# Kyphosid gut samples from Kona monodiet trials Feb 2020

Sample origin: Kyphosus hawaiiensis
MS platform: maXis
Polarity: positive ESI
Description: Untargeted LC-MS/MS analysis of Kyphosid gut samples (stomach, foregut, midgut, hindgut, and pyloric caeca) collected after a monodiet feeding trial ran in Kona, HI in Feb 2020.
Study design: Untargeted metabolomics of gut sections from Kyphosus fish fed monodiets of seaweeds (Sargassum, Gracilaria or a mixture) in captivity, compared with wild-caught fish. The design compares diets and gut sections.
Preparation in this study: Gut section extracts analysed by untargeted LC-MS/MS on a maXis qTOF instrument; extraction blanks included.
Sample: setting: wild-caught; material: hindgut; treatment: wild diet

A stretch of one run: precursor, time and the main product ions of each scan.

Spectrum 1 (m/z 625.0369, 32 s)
| m/z | rel. int. |
|---|---|
| 622.029 | 100 |
| 623.032 | 18 |
| 540.007 | 13 |
| 477.990 | 5 |
| 558.017 | 4 |
| 393.970 | 3 |
| 475.994 | 3 |
| 455.988 | 3 |
| 413.978 | 2 |
| 541.009 | 2 |
| 415.973 | 2 |
| 331.954 | 2 |
| 351.960 | 1 |
| 289.943 | 1 |

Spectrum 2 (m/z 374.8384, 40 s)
| m/z | rel. int. |
|---|---|
| 164.916 | 100 |
| 180.890 | 58 |
| 306.849 | 23 |
| 182.889 | 6 |
| 166.913 | 5 |
| 238.850 | 2 |
| 165.915 | 2 |
| 196.865 | 2 |
| 308.844 | 2 |
| 222.876 | 2 |
| 219.080 | 1 |
| 206.939 | 1 |
| 169.979 | 1 |
| 322.829 | 1 |

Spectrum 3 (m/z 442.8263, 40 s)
| m/z | rel. int. |
|---|---|
| 164.916 | 100 |
| 180.890 | 60 |
| 306.850 | 55 |
| 322.824 | 16 |
| 196.865 | 8 |
| 166.912 | 8 |
| 182.889 | 7 |
| 308.849 | 6 |
| 324.819 | 5 |
| 80.938 | 4 |
| 198.013 | 4 |
| 238.852 | 3 |
| 112.889 | 3 |
| 119.996 | 3 |
| 214.003 | 3 |
| 240.849 | 3 |
| 248.879 | 3 |
| 199.985 | 3 |
| 364.811 | 2 |
| 224.873 | 2 |
| 190.047 | 2 |
| 191.037 | 2 |

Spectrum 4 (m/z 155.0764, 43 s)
| m/z | rel. int. |
|---|---|
| 109.068 | 100 |
| 110.076 | 71 |
| 155.076 | 42 |
| 95.052 | 29 |
| 137.065 | 11 |
| 111.082 | 9 |
| 153.134 | 2 |

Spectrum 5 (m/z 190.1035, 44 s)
| m/z | rel. int. |
|---|---|
| 144.096 | 100 |
| 98.088 | 61 |
| 84.071 | 55 |
| 126.084 | 39 |
| 101.051 | 15 |
| 128.101 | 11 |
| 190.102 | 11 |
| 102.047 | 7 |
| 83.038 | 7 |
| 85.020 | 7 |
| 172.093 | 6 |
| 142.079 | 6 |
| 145.100 | 6 |
| 100.067 | 6 |
| 128.063 | 5 |
| 99.036 | 5 |
| 82.057 | 5 |
| 188.120 | 5 |

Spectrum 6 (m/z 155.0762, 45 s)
| m/z | rel. int. |
|---|---|
| 109.068 | 100 |
| 110.076 | 63 |
| 155.077 | 45 |
| 95.052 | 19 |
| 111.083 | 10 |
| 137.064 | 8 |
| 153.132 | 6 |
| 125.987 | 2 |
| 93.036 | 2 |
| 137.995 | 2 |
| 126.986 | 2 |

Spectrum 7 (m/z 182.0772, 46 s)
| m/z | rel. int. |
|---|---|
| 91.046 | 100 |
| 119.042 | 56 |
| 136.070 | 44 |
| 95.041 | 41 |
| 123.037 | 39 |
| 107.042 | 20 |
| 84.070 | 13 |
| 96.072 | 11 |
| 118.057 | 10 |
| 135.995 | 10 |
| 104.100 | 7 |
| 117.983 | 7 |
| 137.072 | 6 |
| 84.951 | 5 |
| 99.969 | 5 |
| 77.029 | 5 |
| 113.955 | 5 |
| 138.956 | 4 |
| 123.084 | 4 |

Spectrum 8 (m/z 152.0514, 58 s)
| m/z | rel. int. |
|---|---|
| 135.024 | 100 |
| 110.027 | 73 |
| 152.051 | 30 |
| 136.007 | 24 |
| 104.995 | 20 |
| 86.983 | 14 |
| 110.000 | 9 |
| 128.038 | 7 |
| 108.010 | 7 |
| 146.025 | 6 |
| 128.014 | 5 |
| 107.029 | 5 |
| 123.006 | 5 |
| 82.029 | 5 |
| 111.028 | 5 |
| 104.045 | 4 |
| 134.040 | 4 |

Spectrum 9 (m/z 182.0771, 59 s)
| m/z | rel. int. |
|---|---|
| 91.045 | 100 |
| 119.042 | 60 |
| 136.069 | 58 |
| 123.037 | 45 |
| 95.041 | 41 |
| 107.041 | 17 |
| 118.058 | 8 |
| 147.039 | 7 |
| 92.049 | 7 |
| 109.057 | 5 |
| 120.046 | 5 |
| 137.073 | 5 |
| 103.047 | 3 |
| 77.029 | 3 |
| 124.041 | 3 |
| 165.050 | 3 |
| 96.044 | 2 |
| 117.050 | 2 |
| 121.081 | 2 |
| 121.057 | 2 |
| 105.036 | 1 |
| 135.062 | 1 |

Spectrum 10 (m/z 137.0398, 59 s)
| m/z | rel. int. |
|---|---|
| 91.045 | 100 |
| 107.041 | 65 |
| 137.040 | 54 |
| 119.028 | 47 |
| 110.027 | 38 |
| 94.032 | 19 |
| 82.030 | 9 |
| 92.014 | 8 |
| 92.049 | 8 |
| 117.050 | 6 |
| 77.029 | 6 |
| 120.011 | 5 |
| 118.035 | 4 |
| 93.049 | 4 |
| 118.056 | 4 |
| 111.028 | 4 |
| 135.062 | 4 |
| 120.030 | 3 |
| 79.044 | 3 |
| 108.046 | 3 |
| 119.063 | 3 |
| 109.054 | 3 |

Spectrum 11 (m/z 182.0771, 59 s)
| m/z | rel. int. |
|---|---|
| 91.045 | 100 |
| 119.042 | 53 |
| 136.070 | 48 |
| 95.041 | 44 |
| 123.037 | 38 |
| 107.041 | 19 |
| 92.049 | 7 |
| 118.058 | 7 |
| 147.039 | 6 |
| 120.046 | 5 |
| 137.073 | 4 |
| 77.028 | 4 |
| 109.057 | 4 |
| 103.046 | 3 |
| 96.044 | 3 |
| 124.040 | 2 |
| 105.037 | 2 |
| 117.049 | 2 |
| 165.050 | 2 |
| 94.033 | 1 |
| 121.056 | 1 |

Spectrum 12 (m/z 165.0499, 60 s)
| m/z | rel. int. |
|---|---|
| 95.041 | 100 |
| 119.042 | 50 |
| 91.045 | 46 |
| 123.037 | 42 |
| 77.028 | 18 |
| 96.044 | 12 |
| 105.036 | 10 |
| 103.047 | 9 |
| 120.050 | 8 |
| 124.040 | 8 |
| 109.056 | 6 |
| 107.042 | 5 |
| 134.997 | 5 |
| 94.032 | 5 |
| 149.039 | 5 |
| 84.950 | 4 |
| 92.048 | 4 |
| 81.023 | 3 |
| 137.023 | 3 |
| 100.999 | 3 |
| 153.009 | 3 |
| 137.054 | 3 |

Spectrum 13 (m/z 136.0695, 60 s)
| m/z | rel. int. |
|---|---|
| 91.045 | 100 |
| 107.041 | 46 |
| 119.028 | 17 |
| 110.026 | 9 |
| 94.034 | 7 |
| 117.050 | 5 |
| 92.048 | 5 |
| 119.063 | 5 |
| 108.046 | 4 |
| 77.027 | 4 |
| 92.015 | 4 |
| 82.029 | 4 |
| 136.067 | 3 |
| 89.029 | 3 |
| 109.044 | 3 |
| 86.086 | 3 |
| 79.047 | 3 |

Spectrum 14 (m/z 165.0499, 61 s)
| m/z | rel. int. |
|---|---|
| 95.040 | 100 |
| 123.037 | 52 |
| 91.046 | 48 |
| 119.042 | 28 |
| 77.029 | 17 |
| 84.950 | 16 |
| 103.046 | 11 |
| 96.043 | 7 |
| 119.013 | 7 |
| 105.036 | 7 |
| 101.000 | 6 |
| 137.040 | 4 |
| 104.051 | 4 |
| 107.040 | 4 |
| 137.021 | 3 |

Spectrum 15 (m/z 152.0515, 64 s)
| m/z | rel. int. |
|---|---|
| 135.024 | 100 |
| 110.028 | 31 |
| 152.052 | 20 |
| 107.027 | 10 |
| 136.027 | 8 |
| 128.039 | 7 |
| 80.014 | 5 |
| 86.983 | 5 |
| 134.041 | 5 |
| 128.014 | 4 |
| 104.995 | 4 |
| 82.030 | 4 |
| 109.042 | 2 |
| 146.025 | 2 |
| 83.013 | 2 |
| 92.018 | 1 |

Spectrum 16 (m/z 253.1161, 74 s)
| m/z | rel. int. |
|---|---|
| 137.040 | 100 |
| 120.073 | 34 |
| 136.069 | 30 |
| 136.058 | 30 |
| 165.049 | 10 |
| 138.043 | 9 |
| 123.037 | 9 |
| 103.045 | 9 |
| 119.042 | 9 |
| 91.046 | 7 |
| 110.064 | 6 |
| 84.072 | 4 |
| 121.058 | 4 |
| 147.038 | 3 |
| 110.027 | 2 |
| 81.024 | 2 |
| 175.114 | 2 |
| 178.040 | 2 |

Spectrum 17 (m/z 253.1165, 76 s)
| m/z | rel. int. |
|---|---|
| 137.040 | 100 |
| 120.074 | 60 |
| 136.069 | 42 |
| 165.049 | 27 |
| 123.036 | 11 |
| 103.047 | 9 |
| 137.072 | 6 |
| 149.065 | 6 |
| 119.042 | 5 |
| 182.077 | 5 |
| 138.045 | 5 |
| 91.046 | 4 |
| 110.060 | 4 |
| 163.047 | 3 |
| 195.111 | 3 |
| 121.076 | 3 |
| 84.072 | 3 |

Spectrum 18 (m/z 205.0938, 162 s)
| m/z | rel. int. |
|---|---|
| 118.058 | 100 |
| 146.054 | 93 |
| 143.067 | 41 |
| 144.075 | 31 |
| 132.074 | 24 |
| 142.059 | 17 |
| 115.047 | 14 |
| 130.058 | 14 |
| 170.056 | 14 |
| 159.087 | 12 |
| 188.065 | 11 |
| 117.052 | 11 |
| 91.045 | 7 |
| 147.058 | 7 |
| 119.062 | 5 |
| 145.077 | 4 |
| 171.056 | 3 |
| 160.070 | 3 |
| 189.070 | 2 |
| 145.060 | 2 |
| 152.850 | 2 |
| 116.048 | 2 |

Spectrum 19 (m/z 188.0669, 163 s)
| m/z | rel. int. |
|---|---|
| 118.059 | 100 |
| 143.067 | 76 |
| 115.047 | 43 |
| 144.073 | 32 |
| 146.055 | 30 |
| 142.059 | 29 |
| 91.045 | 23 |
| 117.050 | 17 |
| 170.054 | 12 |
| 119.062 | 7 |
| 116.052 | 5 |
| 127.048 | 4 |
| 145.078 | 4 |
| 127.032 | 3 |
| 128.040 | 3 |
| 147.058 | 3 |
| 92.051 | 3 |
| 103.046 | 3 |
| 89.029 | 2 |

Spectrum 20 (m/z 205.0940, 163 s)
| m/z | rel. int. |
|---|---|
| 118.058 | 100 |
| 146.054 | 89 |
| 143.067 | 43 |
| 144.075 | 37 |
| 132.074 | 27 |
| 115.047 | 22 |
| 170.055 | 21 |
| 142.059 | 19 |
| 188.068 | 15 |
| 117.051 | 14 |
| 130.059 | 14 |
| 159.087 | 14 |
| 147.057 | 8 |
| 119.062 | 8 |
| 91.045 | 7 |
| 116.051 | 3 |
| 160.070 | 3 |
| 133.077 | 3 |
| 155.055 | 3 |
| 127.049 | 2 |
| 144.039 | 2 |
| 145.077 | 2 |

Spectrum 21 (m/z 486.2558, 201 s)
| m/z | rel. int. |
|---|---|
| 187.104 | 100 |
| 143.112 | 54 |
| 209.089 | 20 |
| 171.108 | 20 |
| 181.094 | 14 |
| 86.088 | 13 |
| 215.136 | 11 |
| 188.108 | 10 |
| 173.123 | 7 |
| 136.069 | 7 |
| 102.047 | 7 |
| 144.117 | 6 |
| 244.125 | 5 |
| 141.097 | 5 |
| 129.094 | 5 |
| 298.132 | 5 |
| 201.118 | 5 |
| 199.104 | 5 |
| 185.124 | 5 |
| 84.034 | 5 |
| 217.117 | 5 |
| 243.133 | 5 |

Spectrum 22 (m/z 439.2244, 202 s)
| m/z | rel. int. |
|---|---|
| 110.064 | 100 |
| 215.137 | 55 |
| 199.104 | 40 |
| 227.100 | 31 |
| 143.112 | 30 |
| 267.108 | 29 |
| 221.102 | 22 |
| 356.144 | 21 |
| 396.151 | 18 |
| 424.148 | 17 |
| 378.140 | 16 |
| 354.172 | 14 |
| 136.070 | 13 |
| 156.070 | 13 |
| 162.097 | 11 |
| 352.197 | 11 |
| 235.118 | 11 |
| 216.139 | 10 |
| 129.095 | 9 |
| 120.074 | 9 |
| 350.146 | 9 |
| 231.098 | 9 |

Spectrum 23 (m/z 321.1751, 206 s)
| m/z | rel. int. |
|---|---|
| 110.063 | 100 |
| 156.072 | 88 |
| 172.111 | 53 |
| 86.087 | 28 |
| 267.108 | 28 |
| 221.101 | 28 |
| 249.096 | 27 |
| 104.045 | 26 |
| 188.067 | 24 |
| 220.118 | 21 |
| 146.054 | 17 |
| 217.134 | 17 |
| 130.058 | 16 |
| 248.111 | 15 |
| 176.076 | 13 |
| 157.074 | 11 |
| 84.035 | 10 |
| 266.124 | 10 |
| 199.177 | 8 |
| 159.085 | 8 |
| 169.129 | 8 |
| 268.108 | 7 |

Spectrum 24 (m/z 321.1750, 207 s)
| m/z | rel. int. |
|---|---|
| 110.064 | 100 |
| 156.072 | 89 |
| 172.111 | 58 |
| 86.087 | 34 |
| 146.054 | 29 |
| 130.059 | 28 |
| 221.100 | 27 |
| 188.067 | 27 |
| 267.107 | 25 |
| 104.045 | 22 |
| 217.134 | 21 |
| 249.095 | 20 |
| 176.079 | 14 |
| 248.110 | 13 |
| 220.116 | 11 |
| 169.072 | 9 |
| 266.124 | 9 |
| 84.034 | 8 |
| 124.105 | 8 |
| 159.085 | 8 |
| 101.062 | 7 |
| 132.075 | 7 |

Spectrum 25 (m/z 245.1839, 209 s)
| m/z | rel. int. |
|---|---|
| 86.087 | 100 |
| 102.082 | 15 |
| 87.091 | 10 |
| 84.071 | 6 |
| 179.072 | 4 |
| 98.976 | 3 |
| 132.097 | 3 |
| 123.038 | 3 |

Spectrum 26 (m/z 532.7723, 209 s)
| m/z | rel. int. |
|---|---|
| 253.127 | 100 |
| 156.072 | 65 |
| 185.161 | 65 |
| 235.117 | 43 |
| 86.087 | 42 |
| 254.129 | 17 |
| 301.114 | 15 |
| 213.157 | 15 |
| 110.063 | 14 |
| 172.067 | 11 |
| 173.124 | 10 |
| 102.047 | 10 |
| 201.120 | 10 |
| 214.117 | 9 |
| 187.068 | 9 |
| 316.114 | 9 |
| 201.084 | 8 |
| 501.194 | 7 |
| 484.162 | 7 |
| 387.150 | 7 |
| 186.164 | 6 |
| 159.071 | 6 |

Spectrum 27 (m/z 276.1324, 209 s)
| m/z | rel. int. |
|---|---|
| 188.067 | 100 |
| 146.055 | 56 |
| 159.087 | 15 |
| 189.069 | 14 |
| 144.075 | 12 |
| 170.055 | 10 |
| 205.094 | 7 |
| 147.059 | 6 |
| 132.073 | 5 |
| 130.058 | 5 |
| 118.057 | 5 |
| 86.090 | 4 |
| 120.073 | 3 |
| 143.072 | 3 |
| 160.091 | 3 |
| 129.092 | 3 |
| 142.059 | 2 |
| 166.082 | 2 |
| 84.034 | 2 |
| 158.084 | 2 |
| 143.108 | 2 |

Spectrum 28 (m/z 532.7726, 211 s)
| m/z | rel. int. |
|---|---|
| 253.127 | 100 |
| 185.161 | 65 |
| 201.083 | 56 |
| 156.072 | 55 |
| 86.087 | 53 |
| 235.116 | 41 |
| 173.087 | 32 |
| 187.105 | 29 |
| 187.140 | 23 |
| 215.100 | 22 |
| 110.062 | 21 |
| 136.070 | 21 |
| 201.120 | 20 |
| 155.076 | 17 |
| 171.109 | 16 |
| 301.111 | 16 |
| 173.124 | 16 |
| 231.094 | 14 |
| 233.110 | 14 |
| 254.134 | 14 |
| 236.121 | 12 |
| 213.157 | 12 |

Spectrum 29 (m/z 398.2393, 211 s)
| m/z | rel. int. |
|---|---|
| 86.087 | 100 |
| 199.177 | 54 |
| 187.140 | 44 |
| 175.115 | 41 |
| 136.071 | 25 |
| 110.065 | 21 |
| 141.097 | 19 |
| 384.187 | 19 |
| 120.074 | 15 |
| 287.133 | 13 |
| 227.098 | 13 |
| 341.176 | 12 |
| 199.105 | 12 |
| 342.166 | 11 |
| 143.113 | 10 |
| 129.094 | 10 |
| 227.172 | 9 |
| 101.063 | 9 |
| 269.122 | 9 |
| 129.063 | 9 |
| 195.109 | 8 |
| 116.063 | 8 |

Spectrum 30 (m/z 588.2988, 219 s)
| m/z | rel. int. |
|---|---|
| 186.119 | 100 |
| 214.116 | 42 |
| 215.134 | 26 |
| 201.119 | 19 |
| 285.153 | 17 |
| 229.116 | 16 |
| 187.067 | 14 |
| 311.169 | 14 |
| 226.116 | 13 |
| 375.187 | 12 |
| 244.090 | 12 |
| 169.092 | 12 |
| 357.176 | 11 |
| 185.161 | 11 |
| 268.130 | 11 |
| 171.109 | 11 |
| 189.118 | 11 |
| 173.124 | 11 |
| 197.125 | 11 |
| 159.071 | 11 |
| 86.087 | 10 |
| 141.096 | 9 |

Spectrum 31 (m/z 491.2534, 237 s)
| m/z | rel. int. |
|---|---|
| 203.118 | 100 |
| 243.132 | 47 |
| 158.095 | 44 |
| 197.125 | 27 |
| 132.096 | 21 |
| 231.114 | 19 |
| 104.045 | 15 |
| 201.120 | 13 |
| 204.120 | 12 |
| 229.116 | 11 |
| 86.088 | 8 |
| 244.133 | 7 |
| 261.143 | 7 |
| 360.158 | 6 |
| 120.074 | 5 |
| 205.113 | 5 |
| 215.136 | 5 |
| 155.113 | 5 |
| 84.035 | 4 |
| 136.070 | 4 |
| 129.096 | 4 |
| 159.096 | 4 |

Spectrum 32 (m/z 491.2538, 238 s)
| m/z | rel. int. |
|---|---|
| 203.118 | 100 |
| 243.131 | 65 |
| 158.094 | 57 |
| 197.125 | 31 |
| 231.114 | 27 |
| 201.120 | 24 |
| 104.044 | 22 |
| 132.096 | 21 |
| 229.115 | 18 |
| 204.121 | 15 |
| 86.087 | 14 |
| 120.074 | 10 |
| 102.046 | 8 |
| 215.136 | 8 |
| 244.134 | 8 |
| 261.145 | 7 |
| 159.098 | 7 |
| 136.070 | 6 |
| 129.096 | 6 |
| 205.114 | 6 |
| 360.161 | 5 |
| 198.128 | 5 |

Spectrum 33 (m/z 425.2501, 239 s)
| m/z | rel. int. |
|---|---|
| 425.250 | 100 |
| 423.235 | 12 |
| 120.073 | 5 |
| 225.107 | 5 |
| 407.240 | 4 |
| 136.068 | 4 |
| 185.160 | 3 |
| 86.086 | 3 |
| 319.185 | 3 |
| 173.124 | 3 |
| 199.179 | 2 |
| 339.176 | 2 |
| 110.065 | 2 |
| 201.118 | 2 |
| 229.154 | 2 |
| 281.135 | 2 |
| 408.243 | 2 |
| 129.094 | 1 |
| 166.080 | 1 |
| 337.192 | 1 |
| 84.034 | 1 |
| 147.105 | 1 |

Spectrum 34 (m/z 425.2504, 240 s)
| m/z | rel. int. |
|---|---|
| 425.251 | 100 |
| 423.235 | 10 |
| 225.106 | 7 |
| 86.087 | 6 |
| 120.073 | 4 |
| 407.238 | 3 |
| 319.188 | 2 |
| 129.096 | 2 |
| 339.180 | 2 |
| 209.131 | 2 |
| 136.069 | 2 |
| 201.118 | 1 |
| 408.244 | 1 |
| 173.124 | 1 |
| 226.113 | 1 |
| 84.069 | 1 |
| 189.070 | 1 |
| 223.088 | 1 |
| 199.175 | 1 |
| 185.078 | 1 |
| 217.153 | 1 |
| 227.164 | 1 |

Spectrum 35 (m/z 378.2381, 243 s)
| m/z | rel. int. |
|---|---|
| 120.074 | 100 |
| 86.088 | 73 |
| 217.133 | 45 |
| 172.112 | 36 |
| 185.162 | 31 |
| 229.153 | 21 |
| 233.163 | 19 |
| 164.066 | 16 |
| 143.112 | 13 |
| 104.043 | 12 |
| 173.116 | 10 |
| 103.047 | 10 |
| 136.068 | 9 |
| 146.057 | 9 |
| 186.164 | 8 |
| 148.107 | 8 |
| 166.080 | 8 |
| 110.063 | 7 |
| 188.066 | 6 |
| 245.130 | 6 |
| 213.152 | 5 |
| 257.120 | 5 |

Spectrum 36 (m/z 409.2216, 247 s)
| m/z | rel. int. |
|---|---|
| 409.220 | 100 |
| 120.074 | 28 |
| 391.207 | 25 |
| 407.241 | 20 |
| 225.107 | 12 |
| 407.205 | 11 |
| 188.065 | 9 |
| 86.087 | 8 |
| 110.063 | 8 |
| 159.071 | 7 |
| 389.230 | 7 |
| 177.100 | 7 |
| 205.092 | 7 |
| 143.112 | 5 |
| 159.088 | 5 |
| 146.054 | 5 |
| 171.112 | 5 |
| 217.013 | 5 |
| 191.065 | 5 |
| 179.103 | 5 |

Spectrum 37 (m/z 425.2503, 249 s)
| m/z | rel. int. |
|---|---|
| 425.250 | 100 |
| 423.236 | 30 |
| 120.073 | 11 |
| 86.087 | 6 |
| 407.237 | 6 |
| 223.130 | 5 |
| 188.069 | 4 |
| 183.143 | 4 |
| 102.048 | 3 |
| 213.161 | 3 |
| 84.071 | 3 |
| 201.121 | 3 |

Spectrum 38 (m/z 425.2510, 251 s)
| m/z | rel. int. |
|---|---|
| 425.250 | 100 |
| 423.233 | 54 |
| 184.069 | 10 |
| 260.198 | 8 |
| 86.086 | 6 |
| 216.118 | 5 |
| 188.063 | 5 |
| 132.097 | 5 |
| 120.075 | 4 |
| 157.130 | 4 |
| 237.108 | 4 |
| 344.256 | 4 |

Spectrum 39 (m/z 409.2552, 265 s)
| m/z | rel. int. |
|---|---|
| 409.256 | 100 |
| 407.237 | 21 |
| 265.142 | 4 |
| 148.107 | 3 |
| 389.188 | 2 |
| 225.106 | 2 |
| 323.146 | 2 |
| 86.088 | 2 |

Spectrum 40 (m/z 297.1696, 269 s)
| m/z | rel. int. |
|---|---|
| 285.158 | 100 |
| 211.119 | 34 |
| 164.065 | 30 |
| 126.084 | 28 |
| 212.126 | 27 |
| 271.141 | 25 |
| 225.136 | 24 |
| 286.161 | 22 |
| 124.070 | 18 |
| 83.075 | 15 |
| 270.135 | 15 |
| 269.127 | 13 |
| 136.069 | 13 |
| 283.142 | 12 |
| 110.054 | 11 |
| 125.075 | 10 |
| 284.151 | 9 |
| 226.141 | 7 |
| 272.142 | 6 |
| 166.081 | 6 |
| 111.054 | 6 |
| 162.086 | 5 |

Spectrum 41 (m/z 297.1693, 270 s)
| m/z | rel. int. |
|---|---|
| 285.158 | 100 |
| 211.119 | 45 |
| 164.065 | 25 |
| 225.136 | 24 |
| 126.084 | 21 |
| 136.071 | 19 |
| 286.163 | 18 |
| 271.142 | 18 |
| 124.068 | 16 |
| 180.097 | 16 |
| 283.142 | 14 |
| 110.053 | 14 |
| 269.125 | 14 |
| 212.127 | 14 |
| 125.076 | 13 |
| 270.133 | 13 |
| 83.075 | 12 |
| 226.145 | 11 |
| 284.150 | 10 |
| 224.127 | 8 |
| 272.145 | 7 |
| 121.082 | 6 |

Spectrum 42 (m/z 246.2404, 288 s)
| m/z | rel. int. |
|---|---|
| 246.241 | 100 |
| 228.230 | 23 |
| 106.079 | 10 |
| 88.066 | 9 |
| 202.209 | 5 |
| 184.202 | 4 |
| 185.129 | 4 |
| 205.129 | 3 |
| 115.047 | 3 |
| 91.045 | 3 |

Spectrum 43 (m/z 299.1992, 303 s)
| m/z | rel. int. |
|---|---|
| 133.095 | 100 |
| 157.096 | 24 |
| 159.110 | 21 |
| 131.080 | 19 |
| 91.045 | 18 |
| 143.080 | 16 |
| 145.097 | 14 |
| 171.112 | 13 |
| 167.082 | 12 |
| 119.077 | 12 |
| 117.064 | 12 |
| 169.097 | 11 |
| 181.098 | 10 |
| 105.061 | 10 |
| 144.084 | 9 |
| 173.124 | 9 |
| 183.112 | 9 |
| 195.113 | 9 |
| 155.081 | 8 |
| 185.128 | 8 |
| 135.111 | 8 |
| 199.143 | 7 |

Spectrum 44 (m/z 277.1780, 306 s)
| m/z | rel. int. |
|---|---|
| 135.074 | 100 |
| 145.096 | 49 |
| 105.062 | 43 |
| 107.077 | 41 |
| 119.078 | 39 |
| 157.095 | 32 |
| 133.095 | 30 |
| 143.079 | 30 |
| 131.079 | 28 |
| 95.076 | 27 |
| 93.061 | 24 |
| 91.045 | 22 |
| 199.144 | 19 |
| 171.112 | 18 |
| 159.112 | 18 |
| 79.044 | 18 |
| 121.094 | 17 |
| 259.164 | 14 |
| 117.063 | 14 |
| 129.064 | 13 |
| 135.111 | 13 |
| 197.128 | 13 |

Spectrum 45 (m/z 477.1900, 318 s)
| m/z | rel. int. |
|---|---|
| 142.933 | 100 |
| 477.189 | 21 |
| 357.240 | 19 |
| 358.244 | 6 |
| 144.929 | 5 |
| 160.942 | 5 |
| 392.234 | 2 |
| 303.229 | 2 |
| 475.166 | 2 |
| 153.049 | 1 |
| 240.065 | 1 |
| 359.246 | 1 |
| 393.227 | 1 |

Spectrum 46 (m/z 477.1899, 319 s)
| m/z | rel. int. |
|---|---|
| 142.933 | 100 |
| 477.189 | 24 |
| 357.239 | 20 |
| 358.244 | 7 |
| 160.945 | 4 |
| 144.930 | 3 |
| 143.933 | 3 |
| 392.232 | 2 |
| 475.175 | 1 |
| 355.223 | 1 |
| 475.260 | 1 |

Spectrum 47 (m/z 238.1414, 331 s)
| m/z | rel. int. |
|---|---|
| 178.118 | 100 |
| 136.106 | 25 |
| 148.069 | 17 |
| 179.122 | 12 |
| 109.058 | 8 |
| 238.141 | 7 |
| 137.091 | 7 |
| 119.078 | 5 |
| 149.077 | 4 |
| 91.045 | 3 |
| 108.073 | 2 |
| 107.066 | 2 |
| 117.064 | 2 |
| 150.122 | 2 |

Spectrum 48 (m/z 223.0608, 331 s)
| m/z | rel. int. |
|---|---|
| 209.009 | 100 |
| 207.029 | 92 |
| 190.998 | 71 |
| 208.028 | 17 |
| 210.012 | 10 |
| 214.981 | 8 |
| 169.031 | 8 |
| 192.995 | 6 |
| 216.999 | 6 |
| 180.976 | 6 |

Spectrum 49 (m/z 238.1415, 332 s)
| m/z | rel. int. |
|---|---|
| 178.118 | 100 |
| 136.106 | 26 |
| 148.071 | 13 |
| 238.141 | 12 |
| 179.121 | 11 |
| 109.057 | 8 |
| 119.078 | 7 |
| 150.123 | 7 |
| 137.090 | 4 |
| 149.078 | 3 |
| 94.055 | 3 |
| 109.093 | 2 |
| 137.110 | 2 |
| 135.099 | 2 |
| 135.074 | 2 |
| 108.073 | 2 |
| 122.083 | 1 |
| 162.086 | 1 |
| 91.046 | 1 |
| 151.126 | 1 |
| 95.065 | 1 |
| 120.074 | 1 |

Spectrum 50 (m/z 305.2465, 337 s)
| m/z | rel. int. |
|---|---|
| 147.112 | 100 |
| 105.062 | 85 |
| 159.112 | 83 |
| 145.095 | 70 |
| 201.161 | 69 |
| 119.079 | 61 |
| 131.080 | 39 |
| 133.094 | 36 |
| 161.127 | 35 |
| 171.112 | 30 |
| 121.094 | 30 |
| 157.098 | 28 |
| 93.061 | 27 |
| 95.077 | 26 |
| 107.079 | 24 |
| 143.080 | 22 |
| 173.127 | 20 |
| 185.131 | 18 |
| 215.179 | 17 |
| 81.060 | 17 |
| 146.102 | 13 |
| 149.127 | 13 |

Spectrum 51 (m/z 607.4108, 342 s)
| m/z | rel. int. |
|---|---|
| 100.103 | 100 |
| 338.244 | 80 |
| 183.144 | 69 |
| 211.141 | 46 |
| 142.081 | 40 |
| 339.249 | 32 |
| 144.060 | 31 |
| 114.083 | 28 |
| 86.087 | 19 |
| 164.916 | 15 |
| 229.153 | 15 |
| 210.146 | 14 |
| 255.168 | 13 |
| 184.146 | 11 |
| 354.272 | 10 |
| 261.144 | 10 |
| 467.355 | 10 |
| 537.325 | 10 |
| 452.330 | 9 |
| 128.102 | 9 |
| 520.388 | 9 |
| 241.189 | 9 |

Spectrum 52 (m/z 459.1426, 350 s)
| m/z | rel. int. |
|---|---|
| 142.933 | 100 |
| 379.184 | 76 |
| 380.189 | 20 |
| 459.143 | 11 |
| 456.389 | 4 |
| 339.193 | 4 |
| 381.194 | 3 |
| 423.206 | 3 |
| 211.144 | 3 |
| 403.217 | 3 |

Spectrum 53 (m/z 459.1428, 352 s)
| m/z | rel. int. |
|---|---|
| 142.933 | 100 |
| 379.186 | 54 |
| 380.190 | 28 |
| 459.142 | 16 |
| 381.193 | 8 |
| 105.062 | 7 |
| 417.203 | 7 |
| 423.215 | 4 |

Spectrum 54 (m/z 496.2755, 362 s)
| m/z | rel. int. |
|---|---|
| 414.301 | 100 |
| 184.069 | 69 |
| 415.310 | 47 |
| 210.110 | 22 |
| 215.177 | 19 |
| 104.099 | 14 |
| 493.287 | 13 |
| 416.322 | 12 |
| 262.141 | 11 |
| 304.186 | 11 |
| 224.124 | 11 |
| 121.093 | 10 |
| 302.172 | 9 |
| 201.161 | 9 |
| 149.127 | 8 |
| 109.094 | 8 |
| 147.111 | 8 |
| 243.210 | 8 |
| 133.094 | 8 |
| 203.176 | 7 |
| 229.192 | 7 |
| 401.346 | 7 |

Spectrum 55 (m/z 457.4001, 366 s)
| m/z | rel. int. |
|---|---|
| 457.400 | 100 |
| 116.063 | 46 |
| 398.326 | 36 |
| 158.076 | 25 |
| 104.099 | 25 |
| 380.315 | 24 |
| 184.070 | 18 |
| 399.329 | 11 |
| 454.331 | 6 |
| 124.993 | 6 |
| 381.316 | 5 |
| 112.068 | 5 |
| 117.066 | 4 |
| 142.932 | 4 |
| 88.067 | 4 |
| 354.337 | 3 |
| 455.332 | 3 |
| 97.093 | 3 |
| 159.078 | 3 |
| 114.047 | 3 |
| 135.110 | 3 |
| 86.087 | 2 |

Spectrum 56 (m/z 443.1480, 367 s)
| m/z | rel. int. |
|---|---|
| 299.257 | 100 |
| 142.933 | 55 |
| 300.261 | 27 |
| 268.262 | 11 |
| 95.077 | 10 |
| 109.094 | 9 |
| 85.018 | 8 |
| 115.080 | 7 |
| 443.149 | 7 |
| 269.264 | 7 |
| 383.214 | 5 |
| 364.192 | 5 |
| 301.263 | 5 |
| 124.007 | 5 |
| 131.078 | 5 |
| 155.006 | 5 |
| 363.196 | 4 |
| 116.064 | 4 |
| 98.978 | 4 |
| 271.229 | 3 |
| 441.368 | 3 |
| 161.126 | 3 |

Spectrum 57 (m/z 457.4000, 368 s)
| m/z | rel. int. |
|---|---|
| 457.400 | 100 |
| 116.063 | 51 |
| 398.327 | 33 |
| 158.076 | 26 |
| 104.099 | 24 |
| 184.069 | 23 |
| 380.316 | 22 |
| 399.331 | 12 |
| 124.993 | 8 |
| 454.329 | 6 |
| 112.068 | 6 |
| 381.319 | 6 |
| 117.066 | 5 |
| 142.933 | 4 |
| 455.333 | 3 |
| 354.337 | 3 |
| 88.067 | 3 |
| 86.087 | 3 |
| 159.078 | 2 |
| 105.102 | 2 |
| 166.057 | 2 |
| 334.306 | 2 |

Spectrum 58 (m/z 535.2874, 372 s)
| m/z | rel. int. |
|---|---|
| 535.288 | 100 |
| 459.342 | 12 |
| 441.336 | 7 |
| 460.348 | 4 |
| 183.145 | 3 |
| 128.100 | 3 |
| 442.343 | 3 |
| 86.088 | 3 |
| 104.098 | 3 |
| 211.143 | 3 |
| 100.106 | 2 |

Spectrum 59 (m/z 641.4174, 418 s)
| m/z | rel. int. |
|---|---|
| 641.416 | 100 |
| 639.403 | 38 |
| 221.150 | 25 |
| 549.355 | 13 |
| 165.086 | 12 |
| 203.137 | 12 |
| 109.093 | 11 |
| 197.129 | 11 |
| 623.406 | 10 |
| 119.079 | 9 |
| 621.436 | 9 |
| 621.395 | 8 |
| 189.124 | 8 |
| 157.096 | 8 |
| 199.126 | 7 |
| 159.111 | 7 |
| 155.102 | 7 |
| 187.143 | 6 |
| 222.139 | 6 |
| 151.071 | 6 |
| 173.127 | 6 |
| 550.363 | 6 |

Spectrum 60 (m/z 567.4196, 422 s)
| m/z | rel. int. |
|---|---|
| 133.095 | 100 |
| 567.414 | 58 |
| 157.095 | 49 |
| 171.114 | 43 |
| 423.257 | 40 |
| 183.112 | 40 |
| 277.189 | 37 |
| 198.972 | 36 |
| 142.933 | 34 |
| 187.144 | 32 |
| 221.152 | 32 |
| 121.094 | 31 |
| 496.288 | 31 |
| 540.269 | 30 |
| 145.096 | 27 |
| 287.199 | 26 |
| 549.415 | 24 |
| 203.140 | 23 |
| 308.296 | 23 |
| 211.150 | 23 |
| 195.111 | 21 |
| 197.132 | 21 |
